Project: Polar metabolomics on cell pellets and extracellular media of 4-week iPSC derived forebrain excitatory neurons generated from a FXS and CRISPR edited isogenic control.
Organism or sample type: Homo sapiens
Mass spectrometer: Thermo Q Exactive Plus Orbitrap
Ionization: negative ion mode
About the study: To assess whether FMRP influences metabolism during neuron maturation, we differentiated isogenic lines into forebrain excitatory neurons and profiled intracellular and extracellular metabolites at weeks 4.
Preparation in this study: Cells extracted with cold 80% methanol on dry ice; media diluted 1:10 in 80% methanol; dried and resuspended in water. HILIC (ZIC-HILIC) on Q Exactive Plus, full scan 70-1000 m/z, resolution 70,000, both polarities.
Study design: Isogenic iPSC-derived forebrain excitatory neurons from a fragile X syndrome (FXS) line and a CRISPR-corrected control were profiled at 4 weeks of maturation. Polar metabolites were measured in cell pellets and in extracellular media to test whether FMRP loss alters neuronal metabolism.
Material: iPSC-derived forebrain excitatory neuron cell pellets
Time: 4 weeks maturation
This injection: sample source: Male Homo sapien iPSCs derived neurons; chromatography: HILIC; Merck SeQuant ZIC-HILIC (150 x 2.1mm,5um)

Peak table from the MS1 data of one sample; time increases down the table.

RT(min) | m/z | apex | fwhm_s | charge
6.33 | 73.016 | 8.9e4 | 37 | -
6.33 | 176.071 | 6.8e4 | 17 | -
6.35 | 173.056 | 8.8e4 | 17 | -
6.38 | 121.087 | 4.0e5 | 20 | -
6.38 | 117.068 | 1.9e5 | 17 | -
6.38 | 139.006 | 9.4e4 | 9 | -
6.38 | 152.001 | 7.8e4 | 16 | -
6.38 | 110.975 | 6.7e4 | 9 | -
6.40 | 251.101 | 3.3e5 | 13 | 1
6.40 | 174.954 | 1.1e5 | 44 | -
6.40 | 215.104 | 9.6e4 | 21 | -
6.40 | 118.077 | 8.4e4 | 10 | -
6.40 | 254.008 | 6.3e4 | 14 | -
6.40 | 185.118 | 5.7e4 | 16 | -
6.40 | 82.945 | 5.6e4 | 6 | -
6.42 | 288.022 | 1.5e5 | 17 | -
6.42 | 260.013 | 1.5e5 | 16 | -
6.42 | 116.077 | 1.1e5 | 17 | -
6.42 | 291.094 | 9.0e4 | 16 | -
6.42 | 232.026 | 8.8e4 | 13 | -
6.42 | 302.136 | 6.9e4 | 17 | -
6.42 | 165.019 | 6.5e4 | 14 | -
6.42 | 357.066 | 6.5e4 | 13 | 1
6.45 | 146.035 | 4.2e5 | 10 | -
6.45 | 116.024 | 4.1e5 | 10 | -
6.45 | 114.050 | 3.3e5 | 17 | -
6.45 | 225.089 | 3.1e5 | 3 | -
6.45 | 120.019 | 3.0e5 | 10 | -
6.45 | 158.046 | 2.8e5 | 10 | -
6.45 | 96.976 | 2.7e5 | 46 | -
6.45 | 108.038 | 2.7e5 | 11 | -
6.45 | 114.019 | 2.6e5 | 9 | -
6.45 | 228.089 | 2.5e5 | 3 | -
6.45 | 174.078 | 2.5e5 | 10 | -
6.45 | 150.030 | 2.4e5 | 11 | -
6.45 | 146.054 | 2.3e5 | 10 | -
6.45 | 174.067 | 2.2e5 | 11 | -
6.45 | 176.046 | 2.0e5 | 6 | -
6.45 | 89.013 | 2.0e5 | 10 | -
6.45 | 159.030 | 1.8e5 | 11 | -
6.45 | 243.100 | 1.8e5 | 5 | -
6.45 | 203.057 | 1.7e5 | 9 | -
6.45 | 155.035 | 1.7e5 | 10 | -
6.45 | 177.041 | 1.6e5 | 6 | -
6.45 | 135.019 | 1.6e5 | 11 | -
6.45 | 100.984 | 1.6e5 | 86 | -
6.45 | 115.029 | 1.5e5 | 6 | -
6.45 | 242.104 | 1.5e5 | 3 | -
6.45 | 199.073 | 1.5e5 | 9 | -
6.45 | 154.048 | 1.4e5 | 19 | -
6.45 | 182.047 | 1.4e5 | 10 | -
6.45 | 199.062 | 1.4e5 | 9 | -
6.45 | 211.073 | 1.4e5 | 10 | -
6.45 | 232.084 | 1.3e5 | 3 | -
6.45 | 143.035 | 1.3e5 | 6 | -
6.45 | 226.073 | 1.3e5 | 3 | -
6.45 | 137.046 | 1.3e5 | 10 | -
6.45 | 176.057 | 1.3e5 | 10 | -
6.45 | 190.062 | 1.3e5 | 9 | -
6.45 | 180.077 | 1.2e5 | 52 | -
6.45 | 223.074 | 1.2e5 | 4 | -
6.45 | 227.104 | 1.2e5 | 3 | -
6.45 | 167.057 | 1.2e5 | 89 | -
6.45 | 134.972 | 1.2e5 | 26 | -
6.45 | 153.030 | 1.1e5 | 13 | -
6.45 | 218.068 | 1.1e5 | 10 | -
6.45 | 172.051 | 1.1e5 | 6 | -
6.45 | 217.073 | 1.1e5 | 9 | -
6.45 | 230.068 | 1.1e5 | 4 | -
6.45 | 257.116 | 1.1e5 | 7 | -
6.45 | 212.057 | 1.0e5 | 9 | -
6.45 | 158.054 | 1.0e5 | 10 | -
6.45 | 244.084 | 9.8e4 | 3 | -
6.45 | 336.899 | 9.6e4 | 22 | -
6.45 | 140.985 | 9.4e4 | 36 | -
6.45 | 258.100 | 9.2e4 | 4 | -
6.45 | 121.059 | 9.2e4 | 7 | -
6.45 | 207.088 | 9.1e4 | 7 | -
6.45 | 189.041 | 8.6e4 | 6 | -
6.45 | 146.045 | 8.4e4 | 9 | -
6.45 | 192.077 | 8.3e4 | 6 | -
6.45 | 246.100 | 8.3e4 | 4 | -
6.45 | 267.101 | 8.3e4 | 4 | -
6.45 | 231.100 | 8.1e4 | 4 | -
6.45 | 219.088 | 7.9e4 | 9 | -
6.45 | 227.068 | 7.7e4 | 6 | -
6.45 | 222.078 | 7.6e4 | 4 | -
6.45 | 271.096 | 7.2e4 | 4 | -
6.45 | 119.043 | 7.0e4 | 10 | -
6.45 | 259.095 | 6.8e4 | 4 | -
6.45 | 208.934 | 6.8e4 | 17 | -
6.45 | 268.096 | 6.7e4 | 4 | -
6.45 | 229.002 | 6.7e4 | 9 | -
6.45 | 231.088 | 6.3e4 | 7 | -
6.45 | 208.098 | 6.3e4 | 9 | -
6.45 | 138.019 | 6.3e4 | 43 | -
6.45 | 270.111 | 6.0e4 | 4 | -
6.45 | 238.085 | 5.9e4 | 6 | -
6.45 | 269.080 | 5.7e4 | 4 | -
6.45 | 250.085 | 5.5e4 | 4 | -
